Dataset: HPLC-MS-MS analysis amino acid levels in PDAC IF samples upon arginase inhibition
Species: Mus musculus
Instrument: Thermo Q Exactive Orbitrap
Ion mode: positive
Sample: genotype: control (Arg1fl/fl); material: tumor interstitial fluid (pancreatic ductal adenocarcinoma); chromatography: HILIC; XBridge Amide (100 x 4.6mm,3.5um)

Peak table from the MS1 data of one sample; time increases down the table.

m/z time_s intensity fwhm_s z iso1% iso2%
338.9760 412 3.7e4 14 - - -
276.0398 414 4.4e5 8 1 11 -
137.0527 414 4.0e5 13 1 10 -
175.9987 414 3.4e5 10 - - -
163.1088 414 3.0e5 10 - - -
120.1032 414 2.5e5 11 - - -
235.0134 414 2.5e5 8 - - -
201.0647 414 2.0e5 8 - - -
218.0332 414 1.8e5 23 - - -
295.0343 414 1.8e5 8 - - -
371.0514 414 1.7e5 7 - - -
284.1253 414 1.5e5 8 - - -
185.0910 414 1.5e5 8 - - -
317.0161 414 1.3e5 7 - - -
332.9899 414 1.2e5 7 - - -
160.0248 414 1.2e5 11 - - -
210.2666 414 9.3e4 7 - - -
127.1229 414 8.9e4 34 - - -
245.1147 414 8.6e4 36 - - -
204.2199 414 8.4e4 6 - - -
206.0271 414 8.1e4 17 - - -
226.0816 414 8.0e4 6 - - -
414.9928 414 6.6e4 6 - - -
160.1807 414 6.6e4 24 - - -
75.0570 414 6.5e4 78 - - -
161.9924 414 6.3e4 13 - - -
259.0598 414 6.3e4 21 - - -
243.9438 414 6.0e4 8 - - -
260.0625 414 5.0e4 8 - - -
213.1595 414 5.0e4 10 - - -
304.0075 414 4.9e4 10 - - -
280.9530 414 4.9e4 14 - - -
132.0767 414 4.1e4 21 - - -
150.9765 414 4.0e4 14 - - -
359.2281 414 3.3e4 19 - - -
260.0438 415 1.5e5 21 - - -
177.0744 415 1.1e5 8 - - -
284.9720 415 8.4e4 14 - - -
227.9698 415 8.2e4 10 - - -
272.0861 415 7.4e4 7 - - -
180.0421 415 7.2e4 7 - - -
234.9391 415 6.6e4 6 - - -
136.3001 415 6.6e4 13 - - -
137.7975 415 5.9e4 10 - - -
110.0348 415 5.9e4 10 - - -
444.9275 415 5.5e4 7 - - -
183.0323 415 3.9e4 17 - - -
171.1318 415 3.8e4 8 - - -
292.9717 415 3.6e4 7 - - -
146.0186 416 3.7e5 18 - - -
186.9951 416 2.6e5 16 - - -
174.9952 416 1.9e5 8 - - -
173.1166 416 1.6e5 7 - - -
122.9643 416 1.2e5 18 - - -
119.0351 416 8.8e4 8 - - -
232.9598 416 8.5e4 7 - - -
442.9303 416 6.6e4 7 - - -
164.0678 416 6.5e4 6 - - -
221.1619 416 6.2e4 8 - - -
124.0239 416 5.8e4 23 - - -
240.0153 416 4.4e4 17 - - -
121.9695 416 4.2e4 14 - - -
143.9945 416 3.9e4 19 - - -
377.1441 416 3.8e4 6 - - -
219.0170 416 3.7e4 8 - - -
101.0709 418 4.5e5 43 - - -
178.0721 418 3.8e5 11 1 11 -
114.8925 418 3.7e5 7 - - -
115.0630 418 2.6e5 8 - - -
183.0612 418 2.4e5 20 - - -
206.0771 418 1.8e5 20 - - -
213.1957 418 1.2e5 8 - - -
184.0453 418 1.1e5 20 - - -
140.1078 418 8.3e4 55 - - -
116.8906 418 6.9e4 7 - - -
60.0576 418 6.7e4 13 - - -
141.0049 418 5.9e4 21 - - -
170.8541 418 5.6e4 6 - - -
82.0263 418 4.9e4 33 - - -
451.2137 418 4.7e4 7 - - -
245.0421 418 4.5e4 21 - - -
246.7837 418 4.2e4 4 - - -
76.0757 418 3.9e4 49 - - -
137.9480 418 3.9e4 6 - - -
89.0704 418 2.9e4 23 - - -
153.0899 419 7.2e5 6 - - -
124.0869 419 7.0e5 10 1 7 -
117.1133 419 6.7e5 6 - - -
345.2487 419 4.8e5 6 - - -
74.0964 419 4.4e5 78 - - -
199.1802 419 3.0e5 10 1 16 -
98.9186 419 2.3e5 9 - - -
155.0870 419 2.1e5 6 - - -
196.0957 419 2.1e5 7 - - -
111.0916 419 2.0e5 34 - - -
402.2324 419 1.8e5 6 - - -
266.1382 419 1.8e5 6 - - -
213.9339 419 1.5e5 7 - - -
137.0284 419 1.4e5 7 - - -
126.0662 419 1.4e5 7 - - -
137.0572 419 1.4e5 8 - - -
407.1876 419 1.3e5 6 - - -
82.9448 419 1.3e5 10 - - -
146.1171 419 1.3e5 13 - - -
262.2008 419 1.2e5 9 - - -
251.1011 419 1.1e5 4 - - -
238.9868 419 1.0e5 6 - - -
230.9163 419 1.0e5 6 - - -
197.9601 419 9.9e4 10 - - -
86.0712 419 9.7e4 8 - - -
136.9897 419 9.4e4 11 - - -
446.2583 419 9.2e4 6 - - -
98.9748 419 9.0e4 8 - - -
274.1644 419 8.4e4 4 - - -
300.1800 419 7.3e4 4 - - -
263.1388 419 6.7e4 7 - - -
121.9745 419 6.5e4 14 - - -
189.8898 419 5.6e4 6 - - -
242.1131 419 5.4e4 6 - - -
154.0862 419 5.2e4 11 - - -
323.0393 419 5.1e4 17 - - -
165.1132 419 4.9e4 17 - - -
260.1854 419 4.4e4 9 - - -
176.1280 419 4.0e4 6 - - -
121.1003 419 3.8e4 26 - - -
137.0746 419 3.0e4 10 - - -
109.0759 419 3.0e4 42 - - -
240.1015 421 7.1e5 6 1 12 -
100.1120 421 5.4e5 9 1 7 -
198.0103 421 4.4e5 12 - - -
166.0722 421 4.0e5 7 - - -
129.1021 421 2.3e5 46 - - -
156.9838 421 2.3e5 10 - - -
209.9869 421 2.2e5 12 - - -
182.0479 421 1.5e5 9 - - -
210.1333 421 1.4e5 7 - - -
298.1139 421 1.2e5 7 - - -
211.9840 421 1.2e5 19 - - -
200.0073 421 1.2e5 21 - - -
214.9426 421 7.4e4 6 - - -
170.9576 421 7.0e4 7 - - -
290.1592 421 6.4e4 6 - - -
271.0923 421 5.9e4 7 - - -
104.1069 421 5.8e4 37 - - -
218.0820 421 5.4e4 7 - - -
344.2274 421 4.6e4 4 - - -
73.0760 421 4.6e4 37 - - -
125.1072 421 4.3e4 45 - - -
123.0914 421 4.2e4 10 - - -
191.1322 421 4.0e4 6 - - -
87.0916 421 3.1e4 41 - - -
244.1540 422 2.6e5 12 1 13 -
168.9605 422 1.0e5 20 - - -
358.2063 422 6.8e4 7 - - -
158.9807 422 6.7e4 9 - - -
181.0527 422 4.0e4 7 - - -
140.0702 424 3.1e4 14 - - -
116.1069 427 2.2e5 16 - - -
411.1170 427 5.1e4 9 - - -
155.1178 427 4.4e4 17 - - -
259.1035 427 4.2e4 14 - - -
271.0744 427 3.7e4 14 - - -
228.0977 428 9.5e4 14 - - -
342.0435 428 5.5e4 9 - - -
338.0495 430 2.3e5 11 - - -
179.0403 430 1.7e5 11 - - -
177.0434 430 1.7e5 12 - - -
340.0466 430 1.4e5 12 - - -
336.0525 430 1.2e5 9 - - -
314.1802 430 4.9e4 11 - - -
173.0807 431 1.8e5 9 - - -
232.1661 431 1.5e5 11 - - -
102.1276 431 9.7e4 8 - - -
233.1524 431 9.3e4 12 - - -
285.0465 431 8.4e4 11 - - -
232.1384 431 7.2e4 9 - - -
283.0496 431 6.1e4 9 - - -
287.0437 431 4.6e4 9 - - -
130.0499 433 4.9e5 13 1 7 -
158.0810 433 2.1e5 16 - - -
173.0919 433 1.1e5 21 - - -
171.0764 433 7.5e4 14 - - -
135.0665 433 7.2e4 12 - - -
147.0762 433 6.6e4 25 - - -
144.0654 435 3.3e5 12 - - -
112.0504 435 2.9e5 15 - - -
88.0215 435 2.5e5 7 - - -
138.0339 435 2.0e5 7 - - -
186.1122 435 1.9e5 11 - - -
159.0763 435 1.7e5 13 - - -
232.1419 435 1.3e5 14 - - -
127.0725 435 1.3e5 7 - - -
172.0967 435 1.3e5 10 - - -
120.0687 435 1.2e5 22 - - -
175.0535 435 1.1e5 9 - - -
159.0510 435 6.8e4 9 - - -
206.0842 435 6.5e4 12 - - -
253.1280 435 6.3e4 6 - - -
127.0501 435 5.6e4 12 - - -
192.1262 435 5.2e4 6 - - -
